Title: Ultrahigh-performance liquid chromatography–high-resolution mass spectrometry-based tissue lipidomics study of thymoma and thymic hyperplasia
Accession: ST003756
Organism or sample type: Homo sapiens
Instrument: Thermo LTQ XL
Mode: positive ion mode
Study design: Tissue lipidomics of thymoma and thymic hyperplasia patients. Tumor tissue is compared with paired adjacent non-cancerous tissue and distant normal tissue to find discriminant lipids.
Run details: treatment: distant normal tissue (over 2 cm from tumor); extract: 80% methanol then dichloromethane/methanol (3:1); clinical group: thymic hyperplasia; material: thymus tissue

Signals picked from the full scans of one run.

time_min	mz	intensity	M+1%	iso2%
0.84	324.290	3.0e4	-	-
0.84	444.404	2.8e4	32	-
0.84	247.227	2.5e4	-	-
0.84	287.222	2.2e4	-	-
0.84	930.710	1.9e4	62	-
0.84	506.286	1.9e4	-	-
0.84	776.571	1.7e4	-	-
0.84	200.121	1.6e4	-	-
0.84	304.249	1.4e4	-	-
0.84	631.609	1.2e4	59	-
0.84	548.407	1.2e4	-	-
0.84	410.347	1.2e4	-	-
0.84	258.243	8.5e3	-	-
0.84	680.219	7.6e3	-	-
0.86	452.358	4.2e4	56	-
0.86	842.654	3.7e4	59	-
0.86	688.519	2.5e4	37	-
0.86	732.546	2.0e4	35	-
0.86	116.143	1.9e4	-	-
0.86	834.615	1.4e4	-	-
0.86	531.274	1.2e4	-	-
0.86	457.436	9.6e3	-	-
0.86	408.332	9.2e3	-	-
0.86	314.306	7.8e3	-	-
0.87	600.467	5.9e4	26	-
0.87	798.629	4.9e4	39	-
0.87	644.493	4.4e4	36	-
0.87	576.331	3.8e4	34	-
0.87	353.121	3.4e4	-	-
0.87	702.535	3.3e4	27	-
0.87	430.345	2.7e4	47	-
0.87	746.560	2.3e4	41	-
0.87	790.587	2.0e4	-	-
0.87	546.355	1.5e4	-	-
0.87	366.321	1.5e4	-	-
0.87	322.296	1.3e4	-	-
0.87	524.248	9.9e3	-	-
0.87	370.295	8.2e3	-	-
0.87	507.270	7.7e3	-	-
0.89	399.394	7.0e4	24	-
0.89	556.442	6.9e4	23	-
0.89	286.311	5.7e4	17	-
0.89	710.576	4.3e4	41	-
0.89	754.602	4.2e4	43	-
0.89	658.509	4.1e4	34	-
0.89	311.014	3.3e4	-	-
0.89	480.156	1.8e4	-	-
0.89	485.289	1.7e4	-	-
0.89	674.462	1.7e4	-	-
0.89	252.233	1.5e4	-	-
0.89	524.297	1.2e4	-	-
0.89	463.129	1.1e4	-	-
0.90	614.483	5.2e4	40	-
0.90	666.550	3.3e4	36	-
0.90	625.623	2.8e4	36	-
0.90	312.327	2.2e4	-	-
0.90	390.276	1.7e4	-	-
0.90	526.408	1.5e4	-	-
0.90	228.233	1.2e4	-	-
0.90	654.331	1.0e4	-	-
0.90	501.348	8.2e3	-	-
0.92	326.306	3.9e4	13	-
0.92	622.524	2.6e4	39	-
0.92	295.275	2.0e4	-	-
0.92	583.413	1.6e4	-	-
0.92	436.341	1.0e4	-	-
0.92	676.476	9.5e3	-	-
0.92	266.285	8.1e3	-	-
0.93	570.457	5.7e4	24	-
0.93	374.303	4.6e4	20	-
0.93	530.324	1.6e4	-	-
0.93	720.501	1.2e4	-	-
0.93	808.552	1.1e4	-	-
0.93	764.527	1.0e4	-	-
0.93	328.357	9.7e3	-	-
0.93	408.368	7.9e3	-	-
0.93	189.097	7.4e3	-	-
0.95	526.431	7.4e4	19	-
0.95	482.405	7.1e4	15	-
0.95	534.451	5.1e4	31	-
0.95	508.434	2.0e4	-	-
0.95	578.498	1.8e4	28	-
0.95	319.285	1.7e4	-	-
0.95	299.306	1.6e4	-	-
0.95	364.342	1.3e4	-	-
0.95	534.472	9.8e3	-	-
0.95	478.324	9.8e3	-	-
0.95	490.445	9.0e3	-	-
0.95	518.320	9.0e3	-	-
0.95	548.370	7.5e3	-	-
0.95	627.102	7.4e3	-	-
0.97	480.308	7.7e4	18	-
0.97	454.292	5.2e4	19	-
0.97	268.301	5.0e4	-	-
0.97	485.359	3.8e4	25	-
0.97	445.367	3.3e4	27	-
0.97	309.327	2.9e4	-	-
0.97	275.259	1.8e4	-	-
0.97	501.333	1.2e4	-	-
0.98	312.363	8.4e4	18	-
0.98	292.285	5.5e4	11	-
0.98	438.379	5.3e4	24	-
0.98	533.503	4.2e4	19	-
0.98	490.458	2.1e4	-	-
0.98	446.419	1.8e4	-	-
0.98	327.389	1.0e4	-	-
0.98	428.359	9.0e3	-	-
0.98	612.760	8.0e3	-	-
1.00	821.569	1.4e4	89	-
1.00	242.248	9.0e3	-	-
1.00	597.753	8.9e3	72	-
1.00	865.594	8.8e3	97	-
1.00	553.723	7.9e3	101	-
1.01	407.332	7.6e4	9	-
1.01	394.352	4.9e4	18	-
1.01	318.220	3.7e4	-	-
1.01	351.323	2.4e4	-	-
1.01	799.556	1.9e4	55	-
1.01	777.543	1.8e4	114	-
1.01	581.500	1.6e4	-	-
1.01	661.544	1.6e4	37	-
1.01	618.359	1.5e4	-	-
1.01	843.581	1.5e4	31	-
1.01	328.321	1.3e4	-	-
1.01	619.497	1.3e4	-	-
1.01	716.550	1.2e4	-	-
1.01	316.231	1.2e4	-	-
1.01	530.211	9.7e3	-	-
1.01	581.397	8.5e3	-	-
1.01	533.430	8.1e3	-	-
1.01	539.050	8.0e3	87	-
1.01	568.400	7.9e3	105	-
1.03	617.597	4.6e4	32	-
1.03	263.238	4.0e4	10	-
1.03	364.216	3.0e4	14	-
1.03	325.322	2.3e4	34	-
1.03	601.334	2.2e4	-	-
1.03	299.351	2.0e4	-	-
1.03	583.323	1.9e4	-	-
1.03	672.524	1.5e4	31	-
1.03	200.117	1.3e4	-	-
1.03	506.359	1.2e4	-	-
1.03	294.280	1.0e4	-	-
1.03	442.346	9.4e3	-	-
1.03	800.461	8.5e3	-	-
1.03	348.238	8.4e3	-	-
1.03	510.354	8.2e3	-	-
1.04	350.327	5.6e4	17	-
1.04	526.313	2.7e4	22	-
1.04	755.529	2.2e4	81	-
1.04	456.289	1.8e4	-	-
1.04	554.175	1.7e4	-	-
1.04	628.498	1.5e4	-	-
1.04	408.292	1.4e4	-	-
1.04	470.341	8.5e3	-	-
1.06	428.373	8.3e4	13	-
1.06	377.212	7.7e4	8	8
1.06	376.319	4.1e4	17	-
1.06	314.342	3.3e4	14	-
1.06	232.173	3.2e4	-	-
1.06	689.491	3.0e4	54	-
1.06	482.360	3.0e4	20	-
1.06	733.517	2.6e4	82	-
1.06	711.504	2.2e4	90	-
1.06	508.375	1.4e4	31	-
1.06	238.144	1.3e4	-	-
1.06	125.107	1.1e4	-	-
1.06	122.125	9.3e3	-	-
1.06	920.612	8.7e3	88	-
1.06	454.388	7.4e3	-	-
1.07	171.149	6.2e4	-	-
1.07	399.394	3.9e4	-	-
1.07	270.280	2.5e4	-	-
1.07	667.478	2.1e4	68	-
1.07	250.957	1.7e4	-	-
1.07	584.472	1.5e4	31	-
1.07	306.301	1.4e4	-	-
1.07	549.571	7.6e3	-	-
1.09	177.034	8.2e4	-	-
1.09	186.044	6.0e4	-	-
1.09	464.313	5.7e4	19	-
1.09	167.013	5.1e4	-	-
1.09	113.107	3.1e4	-	-
1.09	170.066	2.8e4	-	-
1.09	645.465	2.4e4	67	-
1.09	540.446	1.9e4	-	-
1.09	623.953	1.9e4	-	-
1.09	269.227	1.7e4	-	-
1.09	115.123	1.6e4	-	-
1.09	623.451	1.6e4	32	-
1.09	340.394	1.1e4	-	-
1.09	854.573	9.7e3	-	-
1.11	452.394	2.2e4	28	-
1.11	496.420	2.0e4	-	-
1.11	601.438	1.3e4	71	-
1.11	876.587	1.0e4	79	-
1.11	579.425	7.7e3	-	-
1.11	653.656	7.6e3	-	-
1.12	411.394	2.9e4	21	-
1.12	273.291	2.8e4	-	-
